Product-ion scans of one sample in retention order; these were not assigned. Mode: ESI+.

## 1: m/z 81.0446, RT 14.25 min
79.0542	1.00
54.0341	0.41
81.0448	0.38
53.0388	0.28
54.0422	0.15

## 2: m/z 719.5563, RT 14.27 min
719.5569	1.00
335.2185	0.13
334.2341	0.12
184.0732	0.06
79.9507	0.06
312.2529	0.04
370.2111	0.02
92.0804	0.02
372.2066	0.02
79.9456	0.01
104.1070	0.01
357.8566	0.01
571.5206	0.01
178.0359	0.01
211.0816	0.01
122.9740	0.01
202.7828	0.01

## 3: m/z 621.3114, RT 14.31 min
547.3593	1.00
621.3044	0.86
583.3303	0.72
585.3344	0.52
575.3570	0.14
545.3438	0.12
529.3474	0.08
549.3658	0.08
531.3560	0.05
69.0341	0.04
547.2731	0.04
547.4487	0.03
92.0820	0.02
566.2158	0.02
472.3640	0.02
545.9019	0.02
98.9292	0.02
69.0768	0.02
328.1720	0.02
102.0793	0.02
69.0459	0.02
547.4242	0.01

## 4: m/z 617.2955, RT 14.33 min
617.2900	1.00
581.3187	0.90
545.3437	0.40
579.3004	0.12
543.3281	0.09
581.4156	0.02
579.3778	0.02
527.3348	0.01
337.2345	0.01
543.2482	0.01
581.4765	0.01

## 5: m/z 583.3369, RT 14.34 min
583.3315	1.00
547.3596	0.85
545.3441	0.13

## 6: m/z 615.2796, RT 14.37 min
615.2842	1.00
579.3010	0.63
543.3289	0.19
579.3740	0.07
577.3678	0.02
577.2852	0.02
319.2222	0.02
175.1479	0.02
193.1580	0.02
221.1534	0.02
155.1071	0.01
211.1700	0.01
493.2425	0.01
105.0697	0.01
317.2099	0.01
211.9485	0.01
127.1115	0.01
308.8128	0.01
55.9082	0.01

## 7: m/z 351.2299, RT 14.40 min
291.2086	1.00
253.2349	0.32
333.2182	0.17
290.2045	0.12
295.2471	0.09
252.2314	0.04
319.2233	0.03
291.2427	0.02
315.1903	0.02
81.0696	0.02
189.8176	0.02
109.0885	0.01
143.0249	0.01
67.0495	0.01

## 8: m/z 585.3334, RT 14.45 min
585.3333	1.00
547.3593	0.98
549.3660	0.18
65.0377	0.03
65.0337	0.02
92.0810	0.02

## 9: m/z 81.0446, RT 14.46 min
54.0341	1.00
81.0449	0.90
79.0541	0.75
53.0389	0.25

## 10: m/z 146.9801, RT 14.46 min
123.9642	1.00
64.9274	0.14
119.0852	0.05
105.0698	0.05
105.9534	0.04
146.9807	0.04
91.0542	0.03
82.9376	0.02
90.9149	0.01

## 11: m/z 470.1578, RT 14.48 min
358.2345	1.00
432.1849	0.86
434.1826	0.43
470.1601	0.43
410.2036	0.33
396.2104	0.21
412.2023	0.18
374.2289	0.14
368.1924	0.10
325.3283	0.09
360.2399	0.09
394.2099	0.08
92.0799	0.07
277.2154	0.06
336.2524	0.05
370.1923	0.04
372.2313	0.04
294.2433	0.04
184.0720	0.04
434.2474	0.04
324.3251	0.04
330.2167	0.03
332.2180	0.03
259.2037	0.03
180.8694	0.03
113.0982	0.02
95.0851	0.02
95.0042	0.02

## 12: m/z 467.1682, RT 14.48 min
431.1912	1.00
359.2389	0.79
409.2096	0.39
467.1719	0.30
184.0728	0.28
395.2156	0.25
373.2309	0.13
367.1981	0.10
349.3270	0.06
421.2803	0.06
51.9481	0.05
393.1779	0.05
86.0965	0.04
395.3346	0.04
142.8950	0.03
278.9366	0.03
292.9488	0.03
81.9448	0.03
57.0443	0.02

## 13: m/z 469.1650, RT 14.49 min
359.2381	1.00
433.1883	0.83
324.3251	0.51
431.1919	0.44
411.2069	0.32
469.1670	0.31
395.2142	0.20
409.2102	0.14
373.2321	0.09
397.2109	0.08
337.2539	0.08
367.1961	0.06
375.2298	0.05
349.3299	0.05
334.2338	0.05
184.0733	0.05
104.1068	0.04
249.2207	0.04
274.9034	0.04

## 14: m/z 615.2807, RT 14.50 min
615.2731	1.00
579.3027	0.67
543.3288	0.18
579.3805	0.04
577.2813	0.03
577.3598	0.02
92.0815	0.02
541.3029	0.01
155.1062	0.01
489.3530	0.01
278.9504	0.01
105.0628	0.01
198.8822	0.01

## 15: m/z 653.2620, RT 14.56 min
653.2592	1.00
617.2887	0.86
581.3189	0.67
563.3088	0.33
579.3039	0.30
545.3448	0.24
615.2749	0.24
543.3253	0.10
527.3325	0.10
220.2096	0.03
490.9053	0.03
377.9064	0.03
192.7775	0.03
266.0735	0.03
151.9853	0.03
155.1545	0.02
77.9257	0.02

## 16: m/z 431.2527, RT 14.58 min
395.2759	1.00
431.2520	0.06
359.2176	0.04
395.1933	0.03
92.0793	0.02

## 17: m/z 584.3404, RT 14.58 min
584.3355	1.00
548.3626	0.74
299.1384	0.73
286.1305	0.39
546.3473	0.18
298.1284	0.04
60.9291	0.04
64.9264	0.03
297.1243	0.03
227.1181	0.03
569.2402	0.03
269.1046	0.02
525.2529	0.02
271.1076	0.02
285.1231	0.02
511.2372	0.02
300.1456	0.01
60.9256	0.01
299.1089	0.01
144.1013	0.01
548.2422	0.01
548.2657	0.01
64.9175	0.01
240.1255	0.01
201.1306	0.01
462.1995	0.01

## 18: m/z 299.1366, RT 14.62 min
299.1386	1.00
271.1430	0.08
256.2636	0.04
240.1251	0.02
284.1138	0.02
225.1029	0.02
257.1282	0.02
205.8815	0.01
277.8527	0.01

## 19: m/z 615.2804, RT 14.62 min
615.2761	1.00
579.3037	0.56
543.3308	0.13
577.2870	0.03
579.3807	0.02
577.3679	0.02
541.3098	0.01
155.1060	0.01
207.9370	0.01
302.9116	0.01
561.3034	0.01
91.9252	0.01
391.2361	0.01
290.8198	0.01
137.9882	0.01
64.0512	0.01
267.7653	0.01

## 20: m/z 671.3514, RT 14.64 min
671.3506	1.00
581.3206	0.52
545.3465	0.29
635.3738	0.28
635.2618	0.15
633.2755	0.11
599.2816	0.08
617.3589	0.08
561.2932	0.07
563.3074	0.07
597.2750	0.05
527.3372	0.05
469.4898	0.03
92.0814	0.03
181.1128	0.03
77.9258	0.02

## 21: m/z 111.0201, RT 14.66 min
97.0094	1.00
88.0041	0.84
106.0147	0.12
70.0651	0.08
109.0277	0.05
69.0699	0.04
78.9986	0.03
57.9350	0.03
94.0649	0.02
55.0545	0.02
84.0807	0.02
83.0602	0.01
92.0824	0.01
87.0035	0.01

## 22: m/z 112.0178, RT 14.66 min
98.0071	1.00
89.0018	0.76
107.0124	0.14
97.0094	0.07
88.0042	0.06
110.0255	0.06
92.0795	0.04
79.9965	0.02
95.0603	0.02
59.9306	0.02

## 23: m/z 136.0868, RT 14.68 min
136.0865	1.00
109.0759	0.28

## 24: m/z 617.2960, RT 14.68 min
617.2905	1.00
581.3187	0.79
545.3450	0.30
579.3045	0.13
543.3292	0.06
527.3369	0.02

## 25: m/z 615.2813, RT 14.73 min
615.2762	1.00
579.3044	0.61
543.3301	0.15
577.2850	0.03
577.3666	0.02
579.3984	0.02
579.3823	0.01
547.3516	0.01
276.8038	0.01
155.1060	0.01
410.7574	0.01
555.6856	0.01
185.7977	0.01
149.0339	0.01
125.0968	0.01

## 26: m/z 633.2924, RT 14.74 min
633.2897	1.00
597.3176	0.36
561.3519	0.06
579.3023	0.03
595.3020	0.02
525.3186	0.02
292.9579	0.01
523.3076	0.01
335.9691	0.01
61.9715	0.01
339.7540	0.01
157.9937	0.01
83.1076	0.01
278.2411	0.01

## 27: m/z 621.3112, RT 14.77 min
621.3019	1.00
547.3595	0.95
583.3284	0.66
585.3340	0.65
545.3444	0.15
549.3665	0.08
531.3548	0.07
575.3531	0.06
92.0804	0.05
69.0341	0.03
547.2734	0.03
340.2542	0.03
529.3527	0.03
65.0365	0.03
530.3523	0.02
340.7125	0.02
184.0742	0.02
225.8584	0.02
207.7669	0.02
138.0117	0.02
366.2525	0.02
103.9988	0.02
62.9232	0.02

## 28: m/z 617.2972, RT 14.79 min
617.2908	1.00
581.3192	0.75
545.3447	0.28
579.3033	0.11
543.3318	0.05
527.3356	0.02
337.2357	0.01
509.3195	0.01

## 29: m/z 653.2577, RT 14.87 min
653.2539	1.00
617.2872	0.74
581.3207	0.49
579.3086	0.31
615.2778	0.29
563.3091	0.26
545.3417	0.10
543.3290	0.07
527.3328	0.07
92.0803	0.05
509.3289	0.03
507.2989	0.03
242.1804	0.03
419.3063	0.02
181.1128	0.02
151.9687	0.02
84.1031	0.02
65.0837	0.02

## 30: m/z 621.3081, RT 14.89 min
621.3010	1.00
547.3597	0.75
583.3287	0.59
585.3347	0.45
545.3420	0.10
549.3665	0.08
575.3511	0.05
531.3584	0.05
511.3344	0.04
529.3448	0.03
480.1467	0.03
69.0340	0.02
69.0463	0.02
498.8831	0.02
357.3952	0.02
138.0551	0.02
62.9988	0.02

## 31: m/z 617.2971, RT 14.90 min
617.2916	1.00
581.3193	0.76
545.3463	0.26
579.3054	0.11
543.3303	0.05
337.2340	0.02
527.3364	0.02
509.3228	0.01

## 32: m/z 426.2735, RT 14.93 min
390.2965	1.00
368.3149	0.50
326.3047	0.14
184.0732	0.12
426.2734	0.07
60.0445	0.04
390.3481	0.03
308.2942	0.03
57.0701	0.03
368.3610	0.03
97.1011	0.03
69.0699	0.02
293.2086	0.02
95.0856	0.02
107.1251	0.02
71.0854	0.02
367.3323	0.02
111.1175	0.01
144.0557	0.01
291.2678	0.01
83.0856	0.01
81.0700	0.01
55.0544	0.01

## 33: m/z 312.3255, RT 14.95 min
312.3257	1.00
66.0470	0.02

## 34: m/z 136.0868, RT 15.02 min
68.0082	1.00

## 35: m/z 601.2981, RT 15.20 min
529.3500	1.00
565.3229	0.97
601.2988	0.74
563.2980	0.25
527.3367	0.24
493.3285	0.11
491.3112	0.04
155.1055	0.02
397.4453	0.02
441.2950	0.02
256.7962	0.02
415.7461	0.02
53.9427	0.02
175.0592	0.02
59.9821	0.01
66.9595	0.01

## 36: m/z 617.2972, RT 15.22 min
617.2930	1.00
581.3209	0.70
545.3488	0.19
579.3068	0.07
509.3264	0.03
543.3408	0.02
337.2382	0.01
527.3347	0.01

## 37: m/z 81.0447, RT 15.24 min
54.0341	1.00
79.0541	0.51
53.0389	0.27
54.0423	0.14

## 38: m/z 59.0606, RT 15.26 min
59.0605	1.00
55.3567	0.03

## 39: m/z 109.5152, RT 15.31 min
87.0040	1.00
96.0092	0.23
77.9987	0.04
86.0062	0.04
67.0544	0.02
72.9370	0.02
90.9473	0.02
69.0448	0.02
95.0118	0.01

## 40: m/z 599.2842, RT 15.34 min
563.3048	1.00
599.2847	0.80
527.3370	0.32
561.2920	0.07
491.3120	0.04
525.3212	0.03
581.3116	0.03
518.9899	0.03
437.1148	0.02
380.2349	0.02
377.9888	0.02
79.9771	0.02
76.8735	0.02

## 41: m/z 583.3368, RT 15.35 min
583.3314	1.00
547.3599	0.58
545.3454	0.10
511.3399	0.01
509.3235	0.01

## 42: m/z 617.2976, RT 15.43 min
617.2943	1.00
581.3220	0.66
545.3541	0.15
579.3094	0.05
509.3288	0.03
543.3360	0.02
507.3091	0.01
543.2703	0.01
511.3942	0.01
92.0807	0.01
266.1732	0.01
340.0853	0.01
491.1743	0.01
538.9288	0.01
443.9791	0.01
50.0160	0.01

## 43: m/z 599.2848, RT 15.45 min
563.3075	1.00
599.2869	0.81
527.3370	0.26
561.2922	0.05
491.3103	0.04
525.3191	0.03
561.3745	0.02
545.3412	0.02
155.1060	0.02

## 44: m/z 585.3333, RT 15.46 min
585.3345	1.00
547.3604	0.65
549.3709	0.13
65.0370	0.04
511.3387	0.04
477.3358	0.01
299.1373	0.01
547.2764	0.01
513.3543	0.01
475.3172	0.01
198.8551	0.01
58.0707	0.01
116.1323	0.01
57.0785	0.01
89.9327	0.01

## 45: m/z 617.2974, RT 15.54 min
617.2946	1.00
581.3231	0.63
545.3579	0.14
579.3129	0.06
509.3267	0.06
545.2838	0.03
507.3082	0.02
527.3347	0.01
614.2522	0.01
375.7675	0.01
76.0907	0.01

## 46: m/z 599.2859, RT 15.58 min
563.3087	1.00
527.3400	0.22
491.3124	0.07
561.2949	0.05
561.3724	0.03
525.3199	0.03
333.0089	0.02
112.0083	0.01
145.0700	0.01
150.8080	0.01

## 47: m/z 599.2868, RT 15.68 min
563.3093	1.00
527.3384	0.28
561.2943	0.05
491.3118	0.05
561.3738	0.03
526.3237	0.02
438.7219	0.02
97.1244	0.01

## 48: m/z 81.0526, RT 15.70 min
81.0527	1.00
54.0341	0.35
79.0541	0.04
53.0389	0.02

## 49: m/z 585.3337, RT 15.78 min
585.3353	1.00
547.3616	0.60
511.3385	0.17
549.3795	0.10
65.0369	0.04
477.3360	0.02
513.3493	0.02
65.0336	0.02
189.1622	0.02
161.8244	0.02
406.8234	0.01
59.9582	0.01
200.7631	0.01
61.0403	0.01

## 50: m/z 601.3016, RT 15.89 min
565.3240	1.00
601.2959	0.94
529.3505	0.89
563.3099	0.19
493.3293	0.13
527.3417	0.10
491.3143	0.05
92.0794	0.03
184.0736	0.01
348.8410	0.01
546.0966	0.01
78.0113	0.01
148.9974	0.01
264.9938	0.01

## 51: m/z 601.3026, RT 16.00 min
565.3244	1.00
529.3508	0.85
601.2977	0.82
493.3268	0.17
563.3107	0.16
527.3454	0.08
491.3121	0.04
92.0813	0.02
385.3186	0.01
201.8633	0.01
266.7703	0.01
506.5881	0.01
205.0281	0.01
487.4988	0.01
292.0850	0.01

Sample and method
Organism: Homo sapiens
Preparation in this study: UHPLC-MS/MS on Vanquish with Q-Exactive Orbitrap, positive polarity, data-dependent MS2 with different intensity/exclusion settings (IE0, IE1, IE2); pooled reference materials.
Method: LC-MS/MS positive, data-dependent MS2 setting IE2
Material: vaginal fluid
Dataset: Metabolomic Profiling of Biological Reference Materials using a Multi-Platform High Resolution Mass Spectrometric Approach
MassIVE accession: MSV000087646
